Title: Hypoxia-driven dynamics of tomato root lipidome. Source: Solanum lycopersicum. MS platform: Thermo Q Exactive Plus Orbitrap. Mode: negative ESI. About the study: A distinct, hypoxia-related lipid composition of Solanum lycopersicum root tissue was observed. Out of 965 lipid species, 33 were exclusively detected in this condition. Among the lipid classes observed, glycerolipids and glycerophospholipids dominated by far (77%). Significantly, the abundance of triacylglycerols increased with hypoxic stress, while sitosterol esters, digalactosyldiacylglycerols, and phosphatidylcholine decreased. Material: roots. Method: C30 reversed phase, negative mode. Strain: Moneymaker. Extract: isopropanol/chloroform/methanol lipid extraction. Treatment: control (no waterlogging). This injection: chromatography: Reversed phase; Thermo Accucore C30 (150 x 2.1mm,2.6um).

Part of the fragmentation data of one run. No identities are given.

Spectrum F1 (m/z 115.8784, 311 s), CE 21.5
* Peak: 99.924, Intensity: 100
* Peak: 115.882, Intensity: 5

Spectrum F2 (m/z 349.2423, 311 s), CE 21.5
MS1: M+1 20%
* Peak: 71.169, Intensity: 6
* Peak: 71.174, Intensity: 17
* Peak: 71.178, Intensity: 10
* Peak: 76.015, Intensity: 4
* Peak: 121.499, Intensity: 4
* Peak: 148.294, Intensity: 5
* Peak: 290.269, Intensity: 6
* Peak: 349.242, Intensity: 100

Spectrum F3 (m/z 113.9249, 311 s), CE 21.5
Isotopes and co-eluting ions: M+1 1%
* Peak: 68.994, Intensity: 18
* Peak: 69.998, Intensity: 18
* Peak: 97.930, Intensity: 13
* Peak: 113.925, Intensity: 100

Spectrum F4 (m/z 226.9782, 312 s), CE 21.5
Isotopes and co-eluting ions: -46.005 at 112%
* Peak: 50.991, Intensity: 4
* Peak: 68.994, Intensity: 8
* Peak: 112.984, Intensity: 100
* Peak: 182.869, Intensity: 6
* Peak: 183.102, Intensity: 5
* Peak: 209.119, Intensity: 5

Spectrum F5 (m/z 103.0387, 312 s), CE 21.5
* Peak: 57.033, Intensity: 82
* Peak: 70.908, Intensity: 61
* Peak: 99.924, Intensity: 23
* Peak: 100.925, Intensity: 100
* Peak: 103.038, Intensity: 53

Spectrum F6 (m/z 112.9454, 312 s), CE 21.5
* Peak: 68.994, Intensity: 100

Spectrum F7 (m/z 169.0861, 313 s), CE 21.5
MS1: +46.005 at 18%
* Peak: 71.049, Intensity: 11
* Peak: 97.065, Intensity: 10
* Peak: 125.060, Intensity: 7
* Peak: 125.096, Intensity: 100
* Peak: 169.086, Intensity: 46

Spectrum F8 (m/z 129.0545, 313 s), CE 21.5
* Peak: 77.894, Intensity: 19
* Peak: 84.984, Intensity: 37
* Peak: 85.028, Intensity: 65
* Peak: 97.073, Intensity: 24
* Peak: 99.924, Intensity: 100
* Peak: 104.908, Intensity: 23

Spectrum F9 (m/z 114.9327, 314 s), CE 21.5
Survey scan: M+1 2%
* Peak: 68.994, Intensity: 8
* Peak: 97.930, Intensity: 11
* Peak: 99.924, Intensity: 86
* Peak: 114.933, Intensity: 100

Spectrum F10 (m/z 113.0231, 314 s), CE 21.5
* Peak: 68.994, Intensity: 100

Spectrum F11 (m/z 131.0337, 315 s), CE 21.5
* Peak: 85.064, Intensity: 5
* Peak: 87.044, Intensity: 13
* Peak: 98.938, Intensity: 4
* Peak: 99.924, Intensity: 28
* Peak: 113.925, Intensity: 100
* Peak: 131.034, Intensity: 7

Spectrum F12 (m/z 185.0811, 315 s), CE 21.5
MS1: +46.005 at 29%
* Peak: 70.047, Intensity: 100
* Peak: 106.873, Intensity: 9
* Peak: 114.872, Intensity: 9
* Peak: 125.096, Intensity: 19
* Peak: 130.087, Intensity: 9
* Peak: 140.899, Intensity: 31
* Peak: 141.091, Intensity: 100
* Peak: 156.894, Intensity: 53
* Peak: 185.081, Intensity: 70

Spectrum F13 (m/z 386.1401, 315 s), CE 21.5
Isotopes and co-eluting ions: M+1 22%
* Peak: 99.924, Intensity: 83
* Peak: 103.942, Intensity: 36
* Peak: 115.920, Intensity: 44
* Peak: 137.037, Intensity: 27
* Peak: 201.929, Intensity: 31
* Peak: 341.143, Intensity: 100

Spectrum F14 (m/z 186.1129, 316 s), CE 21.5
* Peak: 77.991, Intensity: 4
* Peak: 99.924, Intensity: 5
* Peak: 112.144, Intensity: 4
* Peak: 125.096, Intensity: 63
* Peak: 139.888, Intensity: 4
* Peak: 142.897, Intensity: 7
* Peak: 158.892, Intensity: 8
* Peak: 186.113, Intensity: 100

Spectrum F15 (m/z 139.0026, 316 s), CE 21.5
* Peak: 111.008, Intensity: 100
* Peak: 139.003, Intensity: 53

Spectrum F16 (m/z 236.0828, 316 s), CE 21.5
* Peak: 87.924, Intensity: 19
* Peak: 91.930, Intensity: 24
* Peak: 103.919, Intensity: 47
* Peak: 145.929, Intensity: 20
* Peak: 174.008, Intensity: 23
* Peak: 176.024, Intensity: 62
* Peak: 178.040, Intensity: 100
* Peak: 190.928, Intensity: 23
* Peak: 213.864, Intensity: 16
* Peak: 236.083, Intensity: 37

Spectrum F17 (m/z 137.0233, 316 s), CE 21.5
* Peak: 88.042, Intensity: 17
* Peak: 93.033, Intensity: 77
* Peak: 108.020, Intensity: 19
* Peak: 137.023, Intensity: 100

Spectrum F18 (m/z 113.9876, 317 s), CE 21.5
* Peak: 53.036, Intensity: 3
* Peak: 68.994, Intensity: 100
* Peak: 69.998, Intensity: 90
* Peak: 81.902, Intensity: 3
* Peak: 97.930, Intensity: 52
* Peak: 113.988, Intensity: 14

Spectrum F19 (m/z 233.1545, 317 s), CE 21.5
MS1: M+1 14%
* Peak: 83.048, Intensity: 1
* Peak: 120.072, Intensity: 1
* Peak: 150.901, Intensity: 1
* Peak: 188.942, Intensity: 2
* Peak: 233.154, Intensity: 100

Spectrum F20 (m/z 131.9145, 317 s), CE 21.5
* Peak: 99.924, Intensity: 7
* Peak: 100.932, Intensity: 6
* Peak: 115.919, Intensity: 100

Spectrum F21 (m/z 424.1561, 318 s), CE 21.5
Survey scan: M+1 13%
* Peak: 99.924, Intensity: 91
* Peak: 100.932, Intensity: 20
* Peak: 106.889, Intensity: 5
* Peak: 107.972, Intensity: 5
* Peak: 115.919, Intensity: 52
* Peak: 130.066, Intensity: 6
* Peak: 144.922, Intensity: 51
* Peak: 379.159, Intensity: 100

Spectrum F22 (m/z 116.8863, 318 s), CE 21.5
* Peak: 70.963, Intensity: 7
* Peak: 99.924, Intensity: 100
* Peak: 100.925, Intensity: 12

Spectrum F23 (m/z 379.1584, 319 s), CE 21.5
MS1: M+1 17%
* Peak: 99.924, Intensity: 6
* Peak: 100.932, Intensity: 1
* Peak: 103.049, Intensity: 1
* Peak: 115.919, Intensity: 3
* Peak: 116.927, Intensity: 9
* Peak: 166.979, Intensity: 1
* Peak: 187.011, Intensity: 1
* Peak: 310.775, Intensity: 1
* Peak: 335.167, Intensity: 2
* Peak: 338.189, Intensity: 1
* Peak: 361.148, Intensity: 2
* Peak: 375.128, Intensity: 2
* Peak: 379.158, Intensity: 100

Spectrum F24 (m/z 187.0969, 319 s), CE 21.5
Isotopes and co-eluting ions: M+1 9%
* Peak: 65.943, Intensity: 2
* Peak: 85.922, Intensity: 2
* Peak: 100.932, Intensity: 2
* Peak: 113.925, Intensity: 5
* Peak: 115.919, Intensity: 3
* Peak: 125.096, Intensity: 47
* Peak: 126.100, Intensity: 3
* Peak: 142.897, Intensity: 3
* Peak: 143.107, Intensity: 2
* Peak: 143.898, Intensity: 5
* Peak: 158.892, Intensity: 6
* Peak: 159.893, Intensity: 8
* Peak: 187.097, Intensity: 100

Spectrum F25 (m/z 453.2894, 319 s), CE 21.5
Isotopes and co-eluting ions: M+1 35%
* Peak: 97.976, Intensity: 3
* Peak: 109.872, Intensity: 2
* Peak: 112.984, Intensity: 4
* Peak: 249.151, Intensity: 2
* Peak: 453.290, Intensity: 100

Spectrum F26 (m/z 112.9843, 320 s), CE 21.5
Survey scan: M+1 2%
* Peak: 68.994, Intensity: 100
* Peak: 112.984, Intensity: 10

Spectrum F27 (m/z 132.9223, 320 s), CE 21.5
* Peak: 100.932, Intensity: 9
* Peak: 115.919, Intensity: 100
* Peak: 116.919, Intensity: 4
* Peak: 132.922, Intensity: 20

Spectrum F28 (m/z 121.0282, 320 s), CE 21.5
* Peak: 94.028, Intensity: 4
* Peak: 121.028, Intensity: 100

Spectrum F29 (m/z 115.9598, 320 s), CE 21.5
* Peak: 69.687, Intensity: 23
* Peak: 99.924, Intensity: 100
* Peak: 115.963, Intensity: 5

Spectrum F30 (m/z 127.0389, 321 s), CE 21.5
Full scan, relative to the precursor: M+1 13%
* Peak: 74.075, Intensity: 45
* Peak: 83.049, Intensity: 93
* Peak: 127.038, Intensity: 100
